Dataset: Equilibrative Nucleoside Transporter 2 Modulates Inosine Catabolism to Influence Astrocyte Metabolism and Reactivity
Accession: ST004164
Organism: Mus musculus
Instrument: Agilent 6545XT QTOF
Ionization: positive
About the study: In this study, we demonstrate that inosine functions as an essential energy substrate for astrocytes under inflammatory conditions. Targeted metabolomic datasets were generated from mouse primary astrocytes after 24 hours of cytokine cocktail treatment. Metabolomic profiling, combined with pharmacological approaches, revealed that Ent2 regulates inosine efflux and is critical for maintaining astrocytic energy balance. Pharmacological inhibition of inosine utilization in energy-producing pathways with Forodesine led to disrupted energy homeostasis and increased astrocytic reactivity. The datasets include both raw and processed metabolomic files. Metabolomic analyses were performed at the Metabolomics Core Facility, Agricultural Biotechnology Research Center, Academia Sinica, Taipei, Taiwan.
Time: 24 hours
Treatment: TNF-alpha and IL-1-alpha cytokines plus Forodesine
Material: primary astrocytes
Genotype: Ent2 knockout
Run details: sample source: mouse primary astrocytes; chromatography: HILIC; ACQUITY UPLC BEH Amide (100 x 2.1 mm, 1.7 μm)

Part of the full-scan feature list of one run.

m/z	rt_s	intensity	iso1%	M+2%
169.086	10	4.8e2	-	-
98.072	10	2.9e2	-	-
124.076	10	5.7e2	-	-
140.002	11	2.7e2	-	-
251.982	11	3.1e2	-	-
109.064	12	3.4e2	-	-
81.913	12	2.8e2	-	-
126.021	13	3.0e2	-	-
118.122	14	3.4e2	-	-
195.122	15	4.2e2	-	-
123.055	15	4.2e2	-	-
55.054	15	3.4e2	-	-
247.003	15	3.0e2	-	-
356.854	16	2.8e2	-	-
91.054	17	4.7e2	-	-
127.075	18	3.8e2	-	-
146.926	20	3.5e2	-	-
425.362	20	3.0e2	-	-
274.910	21	3.2e2	-	-
449.357	21	2.8e2	-	-
78.956	21	2.7e2	-	-
79.054	21	3.2e2	-	-
125.025	22	3.7e2	-	-
158.997	23	3.5e2	-	-
140.002	25	3.2e2	-	-
265.003	25	2.6e2	-	-
217.104	26	3.3e2	-	-
123.116	26	3.0e2	-	-
55.054	27	3.5e2	-	-
142.122	27	2.9e2	-	-
183.102	27	3.7e2	-	-
153.138	27	3.6e2	-	-
251.982	27	3.2e2	-	-
81.913	27	2.8e2	-	-
124.076	28	4.5e2	-	-
262.981	28	4.1e2	-	-
139.094	28	4.0e2	-	-
195.138	28	3.0e2	-	-
101.008	29	4.0e2	-	-
70.066	29	3.1e2	-	-
82.914	31	2.4e2	-	-
109.076	32	5.0e2	-	-
100.084	32	2.7e2	-	-
124.076	33	5.1e2	-	-
485.429	33	2.7e2	-	-
198.196	33	4.7e2	-	-
195.138	33	3.6e2	-	-
111.044	33	3.0e2	-	-
356.855	33	2.9e2	-	-
391.284	34	3.5e2	-	-
109.065	35	3.7e2	-	-
127.075	35	3.4e2	-	-
107.086	36	3.0e2	-	-
157.086	36	2.5e2	-	-
82.065	38	3.1e2	-	-
251.982	39	3.4e2	-	-
123.055	39	3.3e2	-	-
124.076	40	4.7e2	-	-
79.054	40	3.5e2	-	-
127.074	40	3.1e2	-	-
118.122	41	4.6e2	-	-
356.856	41	2.9e2	-	-
180.979	41	2.6e2	-	-
247.003	41	4.1e2	-	-
184.180	43	2.5e2	-	-
158.997	44	3.6e2	-	-
98.072	44	3.5e2	-	-
156.139	44	2.4e2	-	-
425.361	45	2.4e2	-	-
101.008	46	4.5e2	-	-
153.138	46	3.3e2	-	-
70.065	46	4.1e2	-	-
485.429	46	3.1e2	-	-
82.065	46	2.9e2	-	-
125.025	47	4.0e2	-	-
118.122	47	3.2e2	-	-
82.914	47	3.2e2	-	-
306.857	47	2.9e2	-	-
659.285	48	1.5e3	27	-
675.259	48	1.3e3	-	-
251.982	48	2.8e2	-	-
752.404	49	9.7e2	-	-
686.356	49	7.6e2	-	-
628.192	49	7.6e2	48	40
139.094	49	3.6e2	-	-
126.021	49	3.3e2	-	-
485.289	49	1.5e3	-	-
281.050	49	1.3e3	-	-
445.119	49	1.2e3	45	-
480.156	49	9.6e2	-	-
207.032	49	8.9e2	-	-
313.273	49	8.8e2	-	-
149.045	49	8.0e2	-	-
485.111	49	6.8e2	-	-
389.111	49	6.4e2	-	-
228.195	49	4.8e2	-	-
81.913	49	2.8e2	-	-
292.202	50	1.2e3	-	-
167.055	50	1.0e3	-	-
355.070	50	5.4e2	-	-
